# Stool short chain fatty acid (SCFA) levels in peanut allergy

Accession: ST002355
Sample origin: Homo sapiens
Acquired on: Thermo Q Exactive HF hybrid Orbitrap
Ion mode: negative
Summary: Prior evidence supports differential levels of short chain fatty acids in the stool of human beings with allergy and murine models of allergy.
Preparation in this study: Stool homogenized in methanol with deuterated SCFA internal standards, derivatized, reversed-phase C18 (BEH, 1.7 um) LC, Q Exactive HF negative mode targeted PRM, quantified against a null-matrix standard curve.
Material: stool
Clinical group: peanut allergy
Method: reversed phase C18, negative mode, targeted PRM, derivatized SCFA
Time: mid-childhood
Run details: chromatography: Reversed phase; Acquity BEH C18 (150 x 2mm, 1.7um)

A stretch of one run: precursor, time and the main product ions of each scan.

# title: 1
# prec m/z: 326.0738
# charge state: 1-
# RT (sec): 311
|mz|rel_int|
|:---|:---|
|61.987|908|
|77.954|59|
|105.049|62|
|119.018|57|
|137.035|257|
|211.800|61|
|235.908|55|
|263.078|999|
|263.107|48|
|292.887|60|

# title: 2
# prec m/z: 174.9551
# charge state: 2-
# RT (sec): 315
|mz|rel_int|
|:---|:---|
|118.965|215|
|146.960|999|
|174.955|97|

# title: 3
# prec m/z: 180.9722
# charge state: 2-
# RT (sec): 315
|mz|rel_int|
|:---|:---|
|92.918|52|
|92.992|301|
|112.984|904|
|136.908|37|
|136.982|999|
|152.916|48|
|180.972|227|

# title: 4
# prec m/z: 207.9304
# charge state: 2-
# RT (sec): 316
|mz|rel_int|
|:---|:---|
|54.658|42|
|64.186|38|
|69.258|38|
|69.820|36|
|70.774|39|
|74.953|49|
|80.967|47|
|87.924|810|
|103.919|999|
|104.058|45|
|104.927|169|
|105.935|135|
|106.942|77|
|108.937|40|
|118.943|58|
|123.945|234|
|127.869|78|
|179.936|248|

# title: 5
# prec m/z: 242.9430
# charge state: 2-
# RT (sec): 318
|mz|rel_int|
|:---|:---|
|118.965|35|
|146.960|639|
|174.955|999|

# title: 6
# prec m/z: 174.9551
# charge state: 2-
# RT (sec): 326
|mz|rel_int|
|:---|:---|
|118.965|213|
|146.960|999|
|174.955|113|

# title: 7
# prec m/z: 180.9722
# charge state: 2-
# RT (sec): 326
|mz|rel_int|
|:---|:---|
|65.370|22|
|92.919|56|
|92.992|350|
|112.984|971|
|136.909|30|
|136.982|999|
|138.038|42|
|152.916|29|
|180.973|296|

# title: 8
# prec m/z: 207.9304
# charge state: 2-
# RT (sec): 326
|mz|rel_int|
|:---|:---|
|59.724|48|
|61.987|45|
|67.512|52|
|68.961|48|
|75.314|53|
|87.199|50|
|87.924|875|
|90.896|54|
|103.919|999|
|104.927|126|
|105.934|116|
|106.942|92|
|107.965|60|
|118.942|95|
|123.945|157|
|127.869|92|
|179.935|232|
|203.444|60|
|224.943|52|

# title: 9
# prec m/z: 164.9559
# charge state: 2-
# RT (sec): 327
|mz|rel_int|
|:---|:---|
|78.958|246|
|96.959|501|
|96.968|999|
|108.936|32|
|121.028|45|
|136.931|399|

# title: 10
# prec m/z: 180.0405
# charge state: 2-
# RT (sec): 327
|mz|rel_int|
|:---|:---|
|107.036|56|
|112.984|42|
|122.024|109|
|136.982|48|
|137.034|999|
|150.019|83|
|178.025|128|
|180.041|410|

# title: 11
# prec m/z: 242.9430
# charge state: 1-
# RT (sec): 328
|mz|rel_int|
|:---|:---|
|61.987|65|
|118.965|48|
|146.960|671|
|174.955|999|

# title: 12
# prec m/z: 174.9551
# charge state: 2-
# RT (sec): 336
|mz|rel_int|
|:---|:---|
|118.965|202|
|146.960|999|
|174.955|103|

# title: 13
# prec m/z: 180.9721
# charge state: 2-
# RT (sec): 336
|mz|rel_int|
|:---|:---|
|57.114|24|
|65.369|27|
|92.918|50|
|92.992|330|
|112.984|932|
|136.908|34|
|136.982|999|
|137.035|23|
|138.038|118|
|152.916|31|
|179.027|22|
|180.972|220|

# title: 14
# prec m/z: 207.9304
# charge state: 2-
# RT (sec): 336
|mz|rel_int|
|:---|:---|
|50.939|40|
|52.857|44|
|54.326|39|
|59.828|45|
|66.534|41|
|69.828|45|
|69.832|49|
|71.995|50|
|87.924|775|
|88.932|70|
|103.919|999|
|104.927|118|
|105.934|88|
|106.942|82|
|114.760|46|
|114.921|48|
|123.945|180|
|137.035|45|
|179.935|297|
|189.499|57|

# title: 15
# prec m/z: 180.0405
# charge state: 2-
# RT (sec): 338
|mz|rel_int|
|:---|:---|
|107.037|45|
|112.984|63|
|122.023|135|
|136.983|62|
|137.034|999|
|150.019|89|
|178.025|127|
|180.040|519|

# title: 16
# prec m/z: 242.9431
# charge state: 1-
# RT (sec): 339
|mz|rel_int|
|:---|:---|
|61.987|30|
|118.965|43|
|146.960|654|
|174.955|999|

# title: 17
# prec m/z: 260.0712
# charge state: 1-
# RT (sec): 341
|mz|rel_int|
|:---|:---|
|61.987|999|
|89.043|22|
|195.940|24|
|196.067|41|

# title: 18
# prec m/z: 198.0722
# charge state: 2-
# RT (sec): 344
|mz|rel_int|
|:---|:---|
|92.026|28|
|93.029|71|
|98.955|29|
|107.032|32|
|108.040|58|
|115.085|34|
|122.024|177|
|123.027|459|
|137.034|320|
|138.038|768|
|139.044|33|
|142.945|39|
|150.019|90|
|151.022|277|
|151.078|92|
|153.051|359|
|153.062|53|
|154.055|999|
|154.067|420|
|155.073|816|
|178.025|36|
|179.028|346|
|179.061|156|
|180.068|123|
|189.691|28|

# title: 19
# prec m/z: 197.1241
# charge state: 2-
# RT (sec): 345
|mz|rel_int|
|:---|:---|
|60.887|26|
|70.382|27|
|92.025|113|
|104.429|32|
|106.028|50|
|107.036|34|
|122.023|523|
|123.054|48|
|124.982|34|
|128.150|29|
|133.894|37|
|137.035|843|
|150.018|320|
|150.074|105|
|153.052|999|
|153.063|252|
|154.069|765|
|178.025|283|
|178.058|91|
|179.064|96|

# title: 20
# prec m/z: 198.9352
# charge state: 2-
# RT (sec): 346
|mz|rel_int|
|:---|:---|
|72.755|29|
|96.940|41|
|98.955|874|
|114.950|663|
|122.023|50|
|124.028|79|
|124.935|46|
|126.950|306|
|131.070|115|
|135.044|114|
|137.034|95|
|138.038|52|
|139.039|126|
|142.945|999|
|152.024|67|
|152.996|30|
|153.052|150|
|153.064|41|
|154.054|67|
|154.069|76|
|154.945|402|
|155.056|170|
|155.070|62|
|156.074|167|
|170.940|672|
|180.029|98|
|186.766|27|
|198.936|49|

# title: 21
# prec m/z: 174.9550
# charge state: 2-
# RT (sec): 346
|mz|rel_int|
|:---|:---|
|118.965|219|
|146.960|999|
|174.955|103|

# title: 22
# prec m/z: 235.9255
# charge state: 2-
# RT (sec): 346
|mz|rel_int|
|:---|:---|
|66.603|28|
|68.881|33|
|82.849|32|
|87.924|527|
|88.932|146|
|90.947|45|
|101.940|77|
|102.947|345|
|103.919|999|
|105.934|62|
|106.942|138|
|123.945|57|
|137.034|48|
|145.112|33|
|145.929|78|
|146.938|380|
|164.930|133|
|179.465|31|
|182.942|43|
|190.927|92|
|198.078|174|

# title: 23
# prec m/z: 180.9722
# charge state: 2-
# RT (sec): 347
|mz|rel_int|
|:---|:---|
|78.958|25|
|92.918|49|
|92.992|331|
|112.984|865|
|136.908|35|
|136.982|999|
|152.916|37|
|180.973|191|

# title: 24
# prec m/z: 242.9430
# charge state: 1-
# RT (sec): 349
|mz|rel_int|
|:---|:---|
|118.965|46|
|146.960|645|
|174.955|999|

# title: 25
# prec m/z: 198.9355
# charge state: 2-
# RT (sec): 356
|mz|rel_int|
|:---|:---|
|52.744|20|
|96.940|36|
|98.955|785|
|114.950|637|
|124.935|57|
|126.950|271|
|131.034|22|
|131.070|87|
|135.044|98|
|137.001|26|
|142.945|999|
|152.996|24|
|154.945|342|
|155.106|25|
|170.940|502|
|198.935|42|

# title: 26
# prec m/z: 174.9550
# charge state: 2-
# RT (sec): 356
|mz|rel_int|
|:---|:---|
|118.965|198|
|146.960|999|
|174.955|106|

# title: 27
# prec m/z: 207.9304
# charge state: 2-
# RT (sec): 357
|mz|rel_int|
|:---|:---|
|51.316|47|
|52.480|42|
|61.987|57|
|73.208|47|
|87.924|755|
|88.932|74|
|103.919|999|
|104.927|100|
|105.935|114|
|106.942|97|
|123.945|137|
|142.704|55|
|145.929|53|
|147.145|48|
|179.935|217|
|202.057|60|

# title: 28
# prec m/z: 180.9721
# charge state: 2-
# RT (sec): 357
|mz|rel_int|
|:---|:---|
|57.113|23|
|92.918|53|
|92.992|337|
|112.984|824|
|136.908|34|
|136.982|999|
|152.917|34|
|180.973|230|

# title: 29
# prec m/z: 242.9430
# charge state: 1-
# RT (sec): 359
|mz|rel_int|
|:---|:---|
|118.965|53|
|146.960|687|
|155.143|29|
|174.955|999|

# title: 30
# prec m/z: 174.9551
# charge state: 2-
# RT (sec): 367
|mz|rel_int|
|:---|:---|
|118.965|220|
|146.960|999|
|174.955|103|

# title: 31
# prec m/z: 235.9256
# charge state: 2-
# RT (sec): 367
|mz|rel_int|
|:---|:---|
|59.788|32|
|73.400|32|
|87.924|549|
|88.932|128|
|90.948|82|
|101.939|77|
|102.947|347|
|103.919|999|
|105.934|85|
|106.942|140|
|123.946|94|
|125.496|41|
|129.196|36|
|145.929|84|
|146.937|434|
|153.995|180|
|155.991|150|
|164.930|160|
|182.941|39|
|190.928|113|
|205.976|32|

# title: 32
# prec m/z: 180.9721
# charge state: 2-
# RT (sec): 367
|mz|rel_int|
|:---|:---|
|92.918|38|
|92.992|296|
|112.984|926|
|136.909|28|
|136.982|999|
|180.973|240|

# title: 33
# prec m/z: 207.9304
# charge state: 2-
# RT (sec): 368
|mz|rel_int|
|:---|:---|
|50.462|47|
|60.228|46|
|66.661|45|
|84.500|53|
|87.924|806|
|90.124|62|
|103.919|999|
|104.927|157|
|105.935|121|
|106.943|101|
|118.942|97|
|123.945|154|
|139.092|53|
|177.700|47|
|178.604|53|
|179.936|250|
|193.383|59|

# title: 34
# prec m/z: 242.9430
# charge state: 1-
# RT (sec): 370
|mz|rel_int|
|:---|:---|
|118.965|59|
|146.960|700|
|155.143|40|
|174.955|999|

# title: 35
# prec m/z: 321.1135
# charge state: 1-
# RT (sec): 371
|mz|rel_int|
|:---|:---|
|55.954|13|
|57.974|625|
|118.028|15|
|133.878|21|
|176.033|99|
|262.131|18|
|321.113|999|

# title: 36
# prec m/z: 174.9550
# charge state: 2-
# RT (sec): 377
|mz|rel_int|
|:---|:---|
|118.965|194|
|146.960|999|
|174.955|91|

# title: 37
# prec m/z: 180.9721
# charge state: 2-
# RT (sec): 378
|mz|rel_int|
|:---|:---|
|57.113|22|
|92.919|45|
|92.992|359|
|112.984|943|
|136.908|46|
|136.982|999|
|152.916|36|
|180.972|216|

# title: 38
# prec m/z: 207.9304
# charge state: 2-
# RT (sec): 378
|mz|rel_int|
|:---|:---|
|52.498|51|
|61.987|75|
|67.069|60|
|87.924|804|
|103.919|999|
|104.927|139|
|105.934|129|
|106.942|123|
|118.943|68|
|121.120|59|
|123.945|195|
|127.869|74|
|179.935|306|
|183.651|76|
|201.049|58|
|205.761|64|
|210.351|62|

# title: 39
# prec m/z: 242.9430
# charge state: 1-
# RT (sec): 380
|mz|rel_int|
|:---|:---|
|118.965|50|
|146.960|684|
|155.143|52|
|174.955|999|

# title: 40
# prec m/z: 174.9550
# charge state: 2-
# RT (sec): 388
|mz|rel_int|
|:---|:---|
|118.965|202|
|146.960|999|
|174.955|103|

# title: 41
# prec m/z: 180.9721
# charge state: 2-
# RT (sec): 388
|mz|rel_int|
|:---|:---|
|57.113|25|
|65.368|21|
|92.919|48|
|92.992|332|
|112.984|898|
|136.909|29|
|136.982|999|
|152.917|28|
|180.972|246|

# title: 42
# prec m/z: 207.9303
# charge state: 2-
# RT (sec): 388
|mz|rel_int|
|:---|:---|
|87.924|880|
|88.932|84|
|103.919|999|
|104.926|171|
|105.934|122|
|106.943|111|
|110.042|56|
|123.945|128|
|151.421|58|
|179.935|204|

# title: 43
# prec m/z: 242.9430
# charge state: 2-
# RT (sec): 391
|mz|rel_int|
|:---|:---|
|118.965|45|
|146.960|664|
|155.143|40|
|174.955|999|

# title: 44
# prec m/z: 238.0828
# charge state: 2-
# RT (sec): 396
|mz|rel_int|
|:---|:---|
|52.761|14|
|53.541|16|
|92.025|15|
|99.834|14|
|100.039|17|
|106.029|21|
|121.477|16|
|122.023|34|
|137.034|370|
|138.018|187|
|152.045|661|
|238.083|999|
|253.209|15|

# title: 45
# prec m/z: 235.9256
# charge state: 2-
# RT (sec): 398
|mz|rel_int|
|:---|:---|
|57.154|36|
|82.819|34|
|87.924|580|
|88.932|120|
|90.947|80|
|102.947|374|
|103.919|999|
|105.935|38|
|106.942|158|
|123.945|108|
|145.929|97|
|146.937|378|
|164.929|146|
|182.941|41|
|190.927|126|
|247.095|40|
|251.733|38|

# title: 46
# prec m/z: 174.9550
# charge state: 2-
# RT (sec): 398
|mz|rel_int|
|:---|:---|
|118.965|204|
|146.960|999|
|174.955|95|

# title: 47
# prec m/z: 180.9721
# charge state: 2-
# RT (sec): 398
|mz|rel_int|
|:---|:---|
|65.370|21|
|92.919|51|
|92.992|370|
|112.984|899|
|136.982|999|
|152.916|25|
|180.973|203|

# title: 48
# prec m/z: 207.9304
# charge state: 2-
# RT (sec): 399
|mz|rel_int|
|:---|:---|
|61.987|61|
|87.924|739|
|88.932|57|
|90.679|44|
|94.734|51|
|103.919|999|
|104.927|142|
|105.935|85|
|106.942|94|
|109.563|62|
|118.942|63|
|123.945|188|
|162.807|50|
|179.935|175|
|181.103|51|
|206.211|59|
|219.723|47|

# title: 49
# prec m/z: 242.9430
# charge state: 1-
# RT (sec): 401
|mz|rel_int|
|:---|:---|
|118.965|62|
|146.960|717|
|155.143|67|
|174.955|999|

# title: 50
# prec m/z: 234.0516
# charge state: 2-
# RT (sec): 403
|mz|rel_int|
|:---|:---|
|55.779|16|
|66.466|16|
|67.546|16|
|69.165|14|
|78.321|15|
|96.523|15|
|97.016|23|
|98.023|680|
|99.697|15|
|133.231|15|
|137.035|88|
|148.472|17|
|191.045|26|
|216.103|16|
|234.051|999|

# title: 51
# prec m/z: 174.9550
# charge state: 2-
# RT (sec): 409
|mz|rel_int|
|:---|:---|
|118.965|206|
|146.960|999|
|174.955|114|
